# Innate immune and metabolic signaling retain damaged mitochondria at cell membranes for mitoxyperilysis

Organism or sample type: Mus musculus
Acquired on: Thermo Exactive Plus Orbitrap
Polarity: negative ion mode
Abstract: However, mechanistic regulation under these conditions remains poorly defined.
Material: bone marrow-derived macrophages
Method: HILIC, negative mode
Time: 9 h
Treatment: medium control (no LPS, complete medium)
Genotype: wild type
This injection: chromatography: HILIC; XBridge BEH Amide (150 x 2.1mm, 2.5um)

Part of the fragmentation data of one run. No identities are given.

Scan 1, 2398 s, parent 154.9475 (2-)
59.0132;73
62.5891;14
75.6886;14
79.1904;16
94.3011;15
100.6509;15
115.0734;14
134.8788;15
154.9475;1000
172.9581;37

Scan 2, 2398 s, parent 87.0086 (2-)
63.5153;138
68.9077;151
71.7918;142
74.8249;153
79.9015;152
81.3623;137
82.7914;145
83.5982;144
87.0087;1000
91.6329;149

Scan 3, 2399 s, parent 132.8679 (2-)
59.0133;31
71.0134;464
72.9927;89
76.9697;24
89.0243;75
115.0037;1000
132.8680;598

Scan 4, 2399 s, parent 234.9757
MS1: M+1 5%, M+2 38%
59.0133;1000
131.9728;88
175.9627;64

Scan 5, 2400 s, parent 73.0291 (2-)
54.7038;9
73.0291;1000
75.4525;9
75.6978;9
76.6488;11

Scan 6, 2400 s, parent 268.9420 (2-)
164.9313;464
166.9106;1000
182.9419;128
184.9211;366
208.9212;656
226.9317;982

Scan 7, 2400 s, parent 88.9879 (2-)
54.8383;49
59.0133;1000
60.9926;636
73.2325;46
76.8115;55
84.0049;50
86.0662;47
88.9880;404
91.6334;60
108.3981;47

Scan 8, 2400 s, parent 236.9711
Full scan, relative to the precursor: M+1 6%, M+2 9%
59.0133;1000
133.9682;96
176.9713;24
177.9583;68
194.9816;80

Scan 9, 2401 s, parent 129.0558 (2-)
53.8520;32
57.0340;285
59.0133;583
67.4734;32
73.0291;65
76.6678;38
83.0500;74
85.0658;295
111.0451;273
129.0558;1000

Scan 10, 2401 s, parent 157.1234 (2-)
59.0132;36
75.0084;68
97.0659;109
111.0814;22
113.0611;20
113.0971;93
114.6027;17
139.0765;64
157.1235;1000
173.2002;18

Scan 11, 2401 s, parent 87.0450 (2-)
59.0450;39
65.1457;47
70.0747;46
79.2304;42
84.7816;51
87.0450;1000

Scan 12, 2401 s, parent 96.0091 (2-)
52.0185;78
68.0139;92
75.3040;57
77.9692;286
80.6456;53
88.0147;54
91.6785;61
91.9628;72
96.0090;1000
114.2779;54

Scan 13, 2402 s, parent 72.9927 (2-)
50.2788;8
53.2152;7
53.9843;9
56.0502;8
58.6821;8
64.3265;7
66.2101;8
67.1230;8
72.9927;1000
83.1672;8

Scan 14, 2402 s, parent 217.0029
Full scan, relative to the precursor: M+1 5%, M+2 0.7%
59.0133;1000
132.9821;21
174.9926;429
217.0034;66

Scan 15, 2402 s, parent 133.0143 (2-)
71.0135;432
72.9927;110
75.0084;23
89.0243;63
115.0037;1000
133.0143;433

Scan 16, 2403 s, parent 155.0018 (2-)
59.0133;522
61.1790;193
62.4771;210
83.0501;234
111.0814;246
113.0609;323
118.6936;236
138.1272;227
151.9477;221
172.9579;1000

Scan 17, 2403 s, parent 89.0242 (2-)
55.2500;29
59.0133;787
60.9926;421
76.0160;29
81.8658;29
84.4305;29
85.7005;30
87.1885;30
89.0242;1000
96.6996;28

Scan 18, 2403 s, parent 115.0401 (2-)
59.0132;192
71.0134;145
71.0498;1000
73.0291;30
73.0404;24
94.1797;23
97.0295;162
115.0401;476
120.2426;23
134.5405;24

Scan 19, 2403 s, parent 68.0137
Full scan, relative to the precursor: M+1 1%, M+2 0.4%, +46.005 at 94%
50.0030;562
65.9980;12
68.0137;1000

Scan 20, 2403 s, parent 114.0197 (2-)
52.0186;228
63.4123;40
72.0087;212
72.9927;227
91.6334;179
96.0091;1000
96.4150;47
114.0197;239
120.4869;47
129.3414;43

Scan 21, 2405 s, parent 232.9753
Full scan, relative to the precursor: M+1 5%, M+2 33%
59.0133;1000
188.9857;59

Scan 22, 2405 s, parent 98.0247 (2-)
61.1785;9
67.2304;9
69.0323;10
71.7152;9
75.6437;9
83.5323;9
90.1755;10
91.6328;10
98.0247;1000
109.6777;10

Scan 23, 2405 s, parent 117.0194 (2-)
59.0133;26
73.0291;1000
99.0088;94
117.0194;250

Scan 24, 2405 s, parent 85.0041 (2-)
56.0176;12
57.5177;14
57.9929;87
58.6133;14
60.5065;13
64.3574;14
69.9744;16
85.0042;1000
97.5100;13
103.8864;14

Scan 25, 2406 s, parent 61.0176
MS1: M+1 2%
60.9881;77
60.9926;45
61.0176;1000

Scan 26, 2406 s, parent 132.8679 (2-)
71.0135;417
72.9927;103
89.0242;86
115.0037;1000
132.8679;559

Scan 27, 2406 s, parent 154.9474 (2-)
59.0134;14
73.6400;15
105.6010;14
111.0817;18
113.0609;52
119.5407;13
136.2460;14
151.1467;14
154.9475;1000
172.9580;53

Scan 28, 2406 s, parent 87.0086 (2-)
52.4020;128
53.0304;123
57.2780;134
58.0524;140
60.8403;126
72.9364;147
82.3003;137
87.0085;1000

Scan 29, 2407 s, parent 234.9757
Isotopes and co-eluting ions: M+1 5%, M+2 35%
59.0133;1000
131.9728;91
175.9626;72

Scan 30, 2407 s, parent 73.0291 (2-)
50.0556;8
52.1445;9
52.7943;8
64.3334;10
67.8900;8
73.0291;1000
83.4577;10

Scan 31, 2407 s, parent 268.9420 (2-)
164.9312;380
166.9106;1000
182.9418;131
184.9211;358
208.9213;580
226.9317;898

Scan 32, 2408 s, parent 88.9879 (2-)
59.0133;1000
59.5990;46
60.9926;581
69.0431;49
72.9164;47
87.0087;60
88.9879;378
91.6329;72
106.9060;51
107.9124;52

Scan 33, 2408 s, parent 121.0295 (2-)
65.4878;13
67.7370;12
72.7946;15
91.1201;12
93.0345;64
95.5396;13
100.6027;13
121.0296;1000
133.4717;13
136.3494;13

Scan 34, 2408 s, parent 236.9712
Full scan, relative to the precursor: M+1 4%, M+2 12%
59.0133;1000
133.9682;91
177.9580;84
194.9819;89

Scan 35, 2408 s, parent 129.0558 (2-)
57.0340;237
57.2448;34
59.0133;464
73.0291;36
83.0500;178
85.0293;64
85.0657;191
111.0452;239
129.0559;1000
145.3930;36

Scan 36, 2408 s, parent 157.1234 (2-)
57.0340;19
59.0132;27
75.0084;67
95.0501;15
97.0659;106
113.0609;21
113.0972;97
139.0766;98
145.9851;16
157.1235;1000

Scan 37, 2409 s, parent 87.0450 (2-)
56.4025;37
57.3532;38
57.9408;47
62.5191;41
66.8887;48
67.0124;38
70.4054;39
87.0450;1000
95.3309;40
103.8468;41

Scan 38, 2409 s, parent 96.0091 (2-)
52.0185;152
55.7843;54
68.0137;85
77.9693;333
92.0548;67
93.8472;55
94.1408;64
96.0091;1000
107.8667;64
111.7485;62

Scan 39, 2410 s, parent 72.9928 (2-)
50.2507;7
52.9348;7
61.5593;8
72.9928;1000
81.8470;7

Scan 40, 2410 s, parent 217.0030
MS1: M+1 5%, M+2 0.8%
59.0133;1000
174.9926;418
217.0033;54

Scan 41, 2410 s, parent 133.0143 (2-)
59.0133;27
71.0135;404
72.9927;91
89.0243;70
115.0037;1000
133.0144;407

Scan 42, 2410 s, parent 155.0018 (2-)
59.0133;600
95.0503;272
111.0453;290
111.0817;230
123.0015;245
124.2109;266
137.0607;451
169.2779;246
172.9581;1000
173.4627;238

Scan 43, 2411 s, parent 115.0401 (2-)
59.0133;159
69.0341;23
71.0134;124
71.0498;1000
91.6324;45
97.0294;104
115.0401;550

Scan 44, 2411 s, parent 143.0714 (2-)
57.0339;83
59.0133;336
73.0291;211
73.6851;56
83.0500;346
97.0659;86
99.0817;390
125.0609;108
138.3280;57
143.0714;1000

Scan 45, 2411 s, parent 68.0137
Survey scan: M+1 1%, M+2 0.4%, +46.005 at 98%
50.0029;595
65.9981;16
68.0137;1000

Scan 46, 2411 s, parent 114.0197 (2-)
52.0186;59
52.8637;32
57.7579;35
72.0088;166
72.9928;83
83.0242;43
96.0091;1000
98.8563;38
114.0197;254
117.4378;42

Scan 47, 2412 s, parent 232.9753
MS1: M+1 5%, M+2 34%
59.0133;1000
188.9857;61
214.9145;21

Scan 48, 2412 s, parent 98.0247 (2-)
51.8210;8
52.1478;8
53.4112;8
68.4796;8
70.0294;10
87.1665;9
98.0247;1000
116.4768;9

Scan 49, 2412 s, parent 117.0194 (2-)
59.0133;27
73.0292;1000
99.0088;105
117.0194;264

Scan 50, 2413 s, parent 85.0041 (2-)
57.9928;92
70.9563;12
71.2316;14
72.6730;14
76.0016;13
81.6514;14
83.2306;13
85.0042;1000
89.7308;13
93.9553;15

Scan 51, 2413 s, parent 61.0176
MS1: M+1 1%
60.9881;83
60.9926;38
61.0176;1000

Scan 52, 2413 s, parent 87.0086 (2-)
62.2517;194
65.1449;186
72.1147;195
87.0087;1000
95.4196;193
99.4707;237
101.6222;198

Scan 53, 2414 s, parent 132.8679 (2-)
59.0133;23
71.0134;411
72.9927;112
75.0085;21
89.0243;64
115.0037;1000
132.8680;448

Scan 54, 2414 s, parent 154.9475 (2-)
59.0133;14
60.9427;15
75.0738;16
101.2787;16
111.0453;18
111.0816;15
113.0607;21
130.7458;15
154.9475;1000
172.9581;25

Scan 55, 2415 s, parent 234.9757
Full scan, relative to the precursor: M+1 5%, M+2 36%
59.0133;1000
131.9727;82
175.9627;73

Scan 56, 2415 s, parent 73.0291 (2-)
51.1462;10
57.7595;9
62.6889;11
64.7704;9
73.0291;1000
88.6053;10

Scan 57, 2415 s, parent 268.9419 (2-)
164.9312;448
166.9106;1000
182.9415;118
184.9211;349
208.9211;657
226.9318;939

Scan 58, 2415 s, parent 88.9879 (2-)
53.4672;38
55.5288;42
59.0133;1000
60.9926;625
71.0134;63
73.2208;42
78.1920;41
88.9879;354
91.6334;58
100.5175;45

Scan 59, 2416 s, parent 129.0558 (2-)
57.0340;522
59.0133;658
83.0499;291
85.0293;196
85.0656;316
90.0392;54
91.6311;51
91.6336;96
111.0452;394
129.0559;1000

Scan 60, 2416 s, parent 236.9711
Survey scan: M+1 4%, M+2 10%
59.0133;1000
133.9683;87
177.9582;51
194.9819;110

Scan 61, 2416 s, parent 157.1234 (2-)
57.0339;18
59.0132;37
75.0085;52
97.0658;87
98.5737;16
113.0610;22
113.0972;76
139.0767;77
157.1235;1000
161.4513;17

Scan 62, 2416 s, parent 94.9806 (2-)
76.9697;1000
94.9806;526

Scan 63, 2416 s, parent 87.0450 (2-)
59.8770;45
63.7610;39
64.7388;38
67.2715;35
76.5808;38
79.6396;42
87.0450;1000
92.4324;52
93.9668;45
98.9189;42

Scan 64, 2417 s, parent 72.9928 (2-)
51.4763;6
56.8389;6
57.8712;7
58.8643;7
59.9682;6
61.2674;6
72.9928;1000
77.8328;7

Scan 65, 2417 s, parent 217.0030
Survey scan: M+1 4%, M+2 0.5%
59.0133;1000
174.9926;393
217.0034;70

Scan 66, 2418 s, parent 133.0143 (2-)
59.0132;28
71.0134;483
72.9927;117
89.0243;99
115.0037;1000
133.0143;474

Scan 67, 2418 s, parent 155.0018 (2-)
52.3828;364
59.0132;1000
62.2690;341
64.9036;328
74.2837;445
84.8236;348
112.0029;409
141.2763;394
148.7729;423
172.9578;882

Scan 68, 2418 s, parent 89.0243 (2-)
54.0272;22
57.1470;21
59.0133;511
60.9926;326
69.8959;23
79.4047;26
89.0243;1000
91.6329;32
93.3103;29
96.0356;28

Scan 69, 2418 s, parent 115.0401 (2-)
59.0132;132
71.0134;183
71.0498;1000
73.0404;34
81.4040;25
87.3349;28
91.6322;36
94.8179;26
97.0295;144
115.0401;498

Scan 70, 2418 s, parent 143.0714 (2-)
57.0340;255
59.0132;366
73.0291;136
83.0499;330
97.0661;97
99.0451;91
99.0816;374
106.8658;66
125.0609;324
143.0715;1000

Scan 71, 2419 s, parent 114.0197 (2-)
52.0185;69
72.0087;101
72.9928;90
75.2571;39
89.5627;44
96.0091;1000
98.0110;42
114.0197;269
118.2649;41
120.4275;42

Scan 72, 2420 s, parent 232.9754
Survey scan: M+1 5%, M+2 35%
59.0133;1000
188.9858;62

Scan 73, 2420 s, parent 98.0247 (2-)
59.9310;10
63.6916;9
77.2523;10
95.2485;9
98.0248;1000
101.1232;9
102.3782;10
110.3723;9
111.4809;9
117.0687;10

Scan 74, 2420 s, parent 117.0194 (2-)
59.0133;27
73.0291;1000
99.0088;95
117.0194;262

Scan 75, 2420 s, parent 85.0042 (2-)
54.6123;11
57.9928;101
65.2138;13
66.2304;14
69.2607;13
77.9242;14
85.0042;1000
102.7020;13
104.9182;14

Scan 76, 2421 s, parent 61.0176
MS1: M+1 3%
60.9881;96
60.9926;45
61.0176;1000

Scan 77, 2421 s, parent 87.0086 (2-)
62.2194;102
71.2239;108
75.0891;119
78.9090;100
81.5607;101
82.7281;136
85.2368;102
87.0087;1000

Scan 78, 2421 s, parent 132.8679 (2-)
71.0135;392
72.9928;104
89.0242;74
115.0037;1000
132.8680;377

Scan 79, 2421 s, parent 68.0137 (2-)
50.0030;536
68.0137;1000

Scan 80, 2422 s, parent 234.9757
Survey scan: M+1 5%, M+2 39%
59.0133;1000
131.9728;78
175.9629;64

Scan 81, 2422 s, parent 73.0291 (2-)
58.3417;9
59.5098;10
59.6771;10
73.0291;1000
82.2519;10

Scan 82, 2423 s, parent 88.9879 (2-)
59.0133;1000
60.9926;643
62.7549;35
69.2787;38
78.7096;38
88.9878;269
91.6313;39
96.2539;40
101.7886;43

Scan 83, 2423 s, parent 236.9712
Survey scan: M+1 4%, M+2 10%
59.0133;1000
133.9682;104
177.9581;48
194.9816;108

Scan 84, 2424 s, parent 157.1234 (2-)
59.0132;67
75.0084;33
91.2801;14
92.9208;15
97.0658;78
113.0605;26
113.0972;87
139.0765;82
157.1235;1000
175.6257;15

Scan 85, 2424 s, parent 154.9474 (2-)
59.0132;26
71.5168;15
72.9928;29
78.9585;15
111.0815;25
117.5140;15
131.5206;15
154.9475;1000
170.9549;17
172.9579;71

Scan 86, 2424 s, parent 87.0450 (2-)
51.4542;40
52.4823;34
52.7064;31
56.1754;30
56.3061;31
73.4635;37
84.6273;43
87.0450;1000
102.7104;36

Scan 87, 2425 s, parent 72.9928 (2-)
51.6978;7
60.1860;6
65.9339;7
67.8895;7
72.9927;1000
77.2358;7
85.5957;7

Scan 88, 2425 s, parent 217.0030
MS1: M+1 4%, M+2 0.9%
59.0133;1000
174.9926;384
217.0033;65

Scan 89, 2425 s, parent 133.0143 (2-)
59.0132;28
71.0135;453
72.9928;100
89.0243;92
115.0037;1000
133.0143;471

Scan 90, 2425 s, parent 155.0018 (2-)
59.0133;419
72.9928;413
91.6334;251
111.0452;221
111.0816;215
113.0607;316
133.6986;214
137.0608;226
147.3916;216
172.9581;1000

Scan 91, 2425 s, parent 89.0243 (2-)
57.1974;33
59.0133;702
60.9926;376
79.0037;34
85.7401;31
89.0243;1000
93.0842;31
104.2685;34
105.7746;32
107.7545;32

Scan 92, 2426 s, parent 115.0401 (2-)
59.0133;240
71.0135;173
71.0499;1000
73.0290;32
73.0403;32
83.4836;28
91.6326;50
97.0124;32
97.0295;145
115.0401;616

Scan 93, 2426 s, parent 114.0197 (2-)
52.0186;74
72.0086;108
72.9927;284
90.2455;48
91.6325;64
96.0091;1000
112.1051;55
114.0196;360
123.7450;53
132.9125;52

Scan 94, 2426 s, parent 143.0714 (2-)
57.0339;186
59.0133;425
71.0498;56
73.0291;70
83.0499;198
97.0660;64
99.0451;68
99.0816;244
125.0609;243
143.0714;1000

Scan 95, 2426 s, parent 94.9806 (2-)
76.9697;1000
94.9806;475

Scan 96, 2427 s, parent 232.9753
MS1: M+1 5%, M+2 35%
59.0133;1000
188.9857;59

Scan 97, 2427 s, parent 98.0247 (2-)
50.7140;9
56.3108;9
61.7879;11
65.7323;11
85.1253;10
91.6331;15
98.0247;1000
110.9612;10

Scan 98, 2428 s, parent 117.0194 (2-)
59.0133;27
73.0291;1000
99.0088;92
117.0194;273

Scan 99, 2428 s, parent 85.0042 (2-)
51.6093;14
54.7529;15
56.8012;15
57.9929;132
65.6854;17
75.1526;17
75.9596;15
85.0042;1000
92.0278;17
103.4524;15

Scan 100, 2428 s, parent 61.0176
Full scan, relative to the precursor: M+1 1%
60.9880;92
60.9926;46
61.0176;1000
